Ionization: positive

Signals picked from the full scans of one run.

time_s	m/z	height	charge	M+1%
748	111.915	3.0e0	-	-
749	111.526	4.1e1	-	-
749	153.958	7.1e0	-	-
749	340.365	1.1e1	-	-
749	205.095	6.1e0	-	-
749	600.473	5.1e0	-	-
749	433.231	5.1e0	-	-
750	113.017	2.3e1	-	-
750	124.963	7.1e0	-	-
750	166.959	3.3e0	-	-
750	109.975	5.1e0	-	-
751	145.960	2.2e1	-	-
751	140.961	1.7e1	-	-
751	130.977	1.0e1	-	-
751	149.029	3.3e1	-	-
751	223.997	2.2e1	-	-
752	130.972	1.2e1	-	-
752	128.957	1.6e1	-	-
752	125.967	6.1e0	-	-
753	184.993	3.9e1	-	-
753	110.022	3.4e1	-	-
753	101.011	8.1e0	-	-
753	158.968	2.4e1	-	-
754	138.977	8.1e0	-	-
754	340.366	1.1e1	-	-
755	223.990	2.1e1	-	-
755	137.969	1.2e1	-	-
755	102.132	7.1e0	-	-
755	112.349	3.0e0	-	-
755	241.893	2.1e1	-	-
755	165.993	2.0e1	-	-
756	113.970	4.1e1	-	-
756	276.050	7.1e0	-	-
756	112.522	2.8e1	-	-
756	523.363	1.4e1	-	-
756	137.975	1.4e1	-	-
756	556.450	1.0e1	-	-
757	101.074	1.4e1	-	-
757	124.962	6.1e0	-	-
757	130.970	7.1e0	-	-
757	102.512	6.7e0	-	-
758	158.967	2.5e1	-	-
759	165.997	1.3e1	-	-
759	125.968	1.5e1	-	-
759	110.527	6.1e0	-	-
760	186.980	2.9e1	-	-
760	100.016	1.5e1	-	-
760	111.889	3.0e0	-	-
761	178.999	1.2e1	-	-
761	114.014	6.1e0	-	-
761	267.921	4.1e0	-	-
762	141.002	3.3e1	-	-
762	138.985	1.4e1	-	-
762	101.510	1.2e1	-	-
762	126.976	9.6e0	-	-
762	109.525	4.1e0	-	-
763	141.005	2.4e1	-	-
763	185.992	8.1e0	-	-
763	113.524	6.1e0	-	-
764	468.395	1.7e1	-	-
764	145.965	1.6e1	-	-
764	101.975	3.0e0	-	-
764	156.988	1.4e1	-	-
764	102.092	1.4e1	-	-
764	128.958	1.4e1	-	-
764	242.889	6.1e0	-	-
764	444.865	5.1e0	-	-
764	109.973	4.1e0	-	-
765	337.288	3.7e1	-	-
766	146.988	6.1e0	-	-
766	112.956	6.1e0	-	-
766	314.925	5.1e0	-	-
766	143.967	4.2e1	-	-
766	510.292	4.1e0	-	-
767	289.913	5.1e0	-	-
767	363.336	9.1e0	-	-
767	371.319	6.1e0	-	-
768	429.338	2.1e1	-	-
768	512.419	6.1e0	-	-
768	102.513	5.1e0	-	-
768	111.858	3.0e0	-	-
768	115.969	3.5e1	-	-
768	186.985	2.8e1	-	-
768	137.974	1.3e1	-	-
768	196.002	9.1e0	-	-
769	158.008	4.1e0	-	-
769	158.965	2.1e1	-	-
770	100.960	8.1e0	-	-
771	101.074	1.9e1	-	-
771	195.998	1.0e1	-	-
771	243.890	2.5e1	-	-
771	429.333	1.8e1	-	-
771	156.991	1.1e1	-	-
771	159.976	1.0e1	-	-
772	101.511	1.1e1	-	-
772	468.409	1.1e1	-	-
772	110.983	7.1e0	-	-
772	424.359	7.1e0	-	-
772	337.281	2.6e1	-	-
772	101.015	8.1e0	-	-
773	491.275	6.1e0	-	-
773	100.017	2.0e1	-	-
773	143.002	1.3e1	-	-
774	115.972	2.3e1	-	-
774	385.304	1.8e1	-	-
774	112.972	6.1e0	-	-
774	179.997	6.1e0	-	-
774	167.989	5.1e0	-	-
774	109.972	4.1e0	-	-
775	128.958	1.8e1	-	-
775	284.930	1.3e1	-	-
775	125.967	1.2e1	-	-
775	102.096	1.0e1	-	-
775	100.962	8.1e0	-	-
775	286.920	7.2e0	-	-
775	124.959	4.1e0	-	-
776	101.513	1.0e1	-	-
776	187.989	4.1e0	-	-
776	149.033	1.2e1	-	-
776	116.965	4.1e0	-	-
777	512.399	5.1e0	-	-
777	110.976	3.7e0	-	-
777	137.968	1.6e1	-	-
777	144.990	1.2e1	-	-
777	183.969	9.1e0	-	-
777	178.992	9.1e0	-	-
777	102.131	8.1e0	-	-
778	115.967	2.6e1	-	-
779	117.965	1.2e1	-	-
779	250.857	4.1e0	-	-
779	109.975	4.1e0	-	-
780	101.076	1.1e1	-	-
780	101.016	8.1e0	-	-
780	509.295	7.1e0	-	-
781	101.073	1.3e1	-	-
781	101.511	1.0e1	-	-
782	186.991	2.3e1	-	-
782	140.963	1.4e1	-	-
782	102.091	7.1e0	-	-
782	110.520	5.1e0	-	-
782	102.510	4.1e0	-	-
782	195.993	1.2e1	-	-
782	125.971	1.0e1	-	-
782	102.134	8.1e0	-	-
783	124.966	1.1e1	-	-
783	140.959	1.1e1	-	-
783	265.187	6.1e0	-	-
783	855.570	3.0e0	-	-
784	107.082	3.0e0	-	-
784	245.885	1.3e1	-	-
785	186.986	3.1e1	-	-
785	112.521	2.9e1	-	-
785	614.502	6.1e0	-	-
786	102.126	9.1e0	-	-
786	101.971	8.5e0	-	-
786	140.965	1.4e1	-	-
786	101.010	1.1e1	-	-
787	141.000	3.9e1	-	-
787	113.019	2.8e1	-	-
787	102.090	8.1e0	-	-
787	102.514	5.1e0	-	-
787	182.972	3.8e1	-	-
787	102.035	7.1e0	-	-
788	295.909	5.1e0	-	-
788	258.893	9.7e0	-	-
789	108.962	6.1e0	-	-
790	241.896	2.1e1	-	-
790	482.419	4.1e0	-	-
790	109.523	4.1e0	-	-
790	154.972	2.4e1	-	-
790	117.967	1.3e1	-	-
790	144.966	4.1e0	-	-
791	154.980	2.9e1	-	-
792	101.074	2.1e1	-	-
792	137.981	1.2e1	-	-
792	531.392	1.1e1	-	-
792	435.246	6.1e0	-	-
792	160.983	5.1e0	-	-
792	109.978	5.1e0	-	-
793	159.970	6.6e0	-	-
793	115.970	3.5e1	-	-
793	245.893	1.5e1	-	-
794	243.889	3.2e1	-	-
794	117.962	1.4e1	-	-
795	113.969	2.5e1	-	-
795	128.958	1.0e1	-	-
795	108.962	9.1e0	-	-
795	340.351	4.1e0	-	-
795	112.115	3.8e0	-	-
796	223.998	2.7e1	-	-
796	112.971	1.0e1	-	-
796	466.276	8.0e0	-	-
796	491.291	7.1e0	-	-
796	100.015	2.2e1	-	-
796	505.264	1.4e1	-	-
797	101.513	1.3e1	-	-
797	109.967	6.1e0	-	-
797	506.279	4.1e0	-	-
798	313.909	1.2e1	-	-
798	196.024	5.1e0	-	-
798	526.441	1.1e1	-	-
798	114.095	3.0e0	-	-
799	153.965	1.1e1	-	-
799	147.951	5.1e0	-	-
799	154.977	2.6e1	-	-
799	201.011	8.1e0	-	-
800	270.110	1.4e1	-	-
801	101.014	1.1e1	-	-
801	141.003	4.1e1	-	-
801	182.966	3.0e1	-	-
801	117.967	8.1e0	-	-
801	124.970	6.3e0	-	-
802	452.438	4.1e0	-	-
802	115.967	3.1e1	-	-
802	101.082	1.9e1	-	-
802	337.282	1.6e1	-	-
802	302.984	1.1e1	-	-
802	125.963	5.1e0	-	-
803	447.263	2.5e1	-	-
803	114.015	7.1e0	-	-
803	241.892	2.5e1	-	-
803	165.990	1.8e1	-	-
803	111.123	3.0e0	-	-
804	149.992	9.1e0	-	-
804	108.967	7.0e0	-	-
804	112.968	7.1e0	-	-
804	164.001	6.1e0	-	-
805	133.932	6.1e0	-	-
805	142.995	1.8e1	-	-
805	168.004	7.1e0	-	-
806	101.072	1.4e1	-	-
806	102.513	4.1e0	-	-
807	465.272	3.9e1	-	-
807	487.347	1.0e1	-	-
807	639.181	1.0e1	-	-
807	491.276	6.1e0	-	-
807	271.096	5.1e0	-	-
807	115.972	2.2e1	-	-
807	484.258	5.1e0	-	-
808	182.974	4.0e1	-	-
808	186.986	3.1e1	-	-
808	223.993	2.8e1	-	-
808	145.961	1.9e1	-	-
808	117.962	1.7e1	-	-
809	101.078	2.2e1	-	-
809	156.994	9.1e0	-	-
810	224.991	7.0e0	-	-
810	183.968	4.1e0	-	-
810	141.989	4.1e1	-	-
810	186.001	8.6e0	-	-
811	158.969	1.6e1	-	-
811	178.995	1.1e1	-	-
811	165.995	2.5e1	-	-
811	137.974	1.6e1	-	-
811	466.282	6.1e0	-	-
811	834.624	4.1e0	-	-
812	141.001	2.6e1	-	-
812	102.129	9.4e0	-	-
812	101.011	9.1e0	-	-
812	448.274	7.1e0	-	-
812	159.960	4.1e0	-	-
812	110.524	4.1e0	-	-
813	144.992	1.3e1	-	-
813	284.917	1.8e1	-	-
813	541.202	7.1e0	-	-
814	186.984	2.7e1	-	-
814	156.998	1.1e1	-	-
814	125.973	9.1e0	-	-
814	282.919	8.1e0	-	-
814	103.965	6.1e0	-	-
814	140.997	3.1e1	-	-
814	137.966	1.1e1	-	-
815	243.895	4.1e1	-	-
815	101.962	5.1e0	-	-
815	102.035	5.1e0	-	-
816	102.093	1.0e1	-	-
816	746.562	6.1e0	-	-
816	165.993	2.5e1	-	-
816	145.963	2.2e1	-	-
816	149.031	7.1e0	-	-
816	114.016	6.5e0	-	-
817	113.967	2.1e1	-	-
817	100.015	1.8e1	-	-
817	153.969	9.6e0	-	-
817	241.896	2.0e1	-	-
818	223.997	3.1e1	-	-
818	110.947	4.1e0	-	-
818	167.993	5.1e0	-	-
819	207.027	5.1e0	-	-
820	182.972	4.3e1	-	-
821	145.955	2.4e1	-	-
821	101.077	1.8e1	-	-
821	302.971	5.1e0	-	-
822	114.019	9.1e0	-	-
822	128.958	9.0e0	-	-
822	158.965	1.5e1	-	-
823	144.987	1.2e1	-	-
823	338.342	1.0e1	-	-
823	141.001	4.3e1	-	-
824	243.896	3.9e1	-	-
824	746.588	9.1e0	-	-
824	153.962	8.6e0	-	-
824	272.894	7.0e0	-	-
824	112.965	6.1e0	-	-
824	125.970	6.1e0	-	-
826	112.522	3.7e1	-	-
826	110.022	2.8e1	-	-
827	154.976	2.3e1	-	-
827	284.919	1.5e1	-	-
827	137.968	1.3e1	-	-
828	790.596	1.3e1	-	-
828	540.446	9.0e0	-	-
829	101.076	2.0e1	-	-
829	125.975	1.2e1	-	-
829	834.611	8.1e0	-	-
830	102.135	9.1e0	-	-
830	101.515	7.8e0	-	-
830	102.036	4.1e0	-	-
830	110.520	4.1e0	-	-
830	182.972	4.2e1	-	-
830	223.994	2.9e1	-	-
830	101.510	1.4e1	-	-
830	117.961	1.3e1	-	-
830	146.982	6.1e0	-	-
830	616.587	4.1e0	-	-
831	138.982	1.2e1	-	-
831	114.017	1.0e1	-	-
831	158.969	1.7e1	-	-
832	125.969	8.1e0	-	-
832	153.960	7.1e0	-	-
832	124.970	6.3e0	-	-
832	109.521	4.1e0	-	-
833	188.996	9.1e0	-	-
833	161.971	4.1e0	-	-
833	186.987	3.3e1	-	-
834	179.001	1.1e1	-	-
835	115.970	3.1e1	-	-
835	145.961	2.2e1	-	-
835	140.963	9.1e0	-	-
835	128.946	5.1e0	-	-
835	791.592	7.1e0	-	-
836	114.021	1.6e1	-	-
836	153.960	7.1e0	-	-
836	243.889	3.8e1	-	-
836	256.931	1.4e1	-	-
836	570.459	1.3e1	-	-
836	183.972	9.1e0	-	-
836	101.970	6.1e0	-	-
837	100.959	1.1e1	-	-
837	144.991	1.4e1	-	-
838	377.329	4.3e0	-	-
838	102.133	8.1e0	-	-
839	245.883	1.7e1	-	-
839	584.488	7.5e0	-	-
839	110.025	2.2e1	-	-
839	113.970	1.8e1	-	-
839	169.983	5.1e0	-	-
840	146.981	1.1e1	-	-
840	578.575	7.1e0	-	-
842	165.991	1.8e1	-	-
842	578.575	7.1e0	-	-
842	110.978	4.1e0	-	-
844	153.962	7.1e0	-	-
844	752.541	5.1e0	-	-
844	245.892	2.0e1	-	-
844	113.967	1.8e1	-	-
844	443.343	1.4e1	-	-
844	540.456	6.1e0	-	-
845	138.979	1.6e1	-	-
845	101.514	9.1e0	-	-
846	562.549	7.1e0	-	-
846	314.907	6.1e0	-	-
846	243.890	4.3e1	-	-
846	101.078	2.5e1	-	-
846	141.958	2.5e1	-	-
847	101.073	2.0e1	-	-
847	113.518	9.1e0	-	-
847	531.398	9.1e0	-	-
847	620.634	6.1e0	-	-
847	124.964	4.3e0	-	-
847	575.413	8.9e0	-	-
848	144.983	1.3e1	-	-
848	183.966	1.2e1	-	-
848	284.916	2.6e1	-	-
848	483.282	1.1e1	-	-
849	114.019	1.4e1	-	-
849	702.546	1.4e1	-	-
849	311.264	2.5e1	-	-
849	101.016	1.1e1	-	-
849	604.592	6.1e0	-	-
850	526.426	1.3e1	-	-
850	115.971	2.2e1	-	-
850	707.485	8.1e0	-	-
850	538.535	5.1e0	-	-
851	102.128	1.5e1	-	-
852	540.199	7.1e0	-	-
852	145.963	3.3e1	-	-
852	399.315	1.0e1	-	-
853	101.974	1.0e1	-	-
853	290.607	5.1e0	-	-
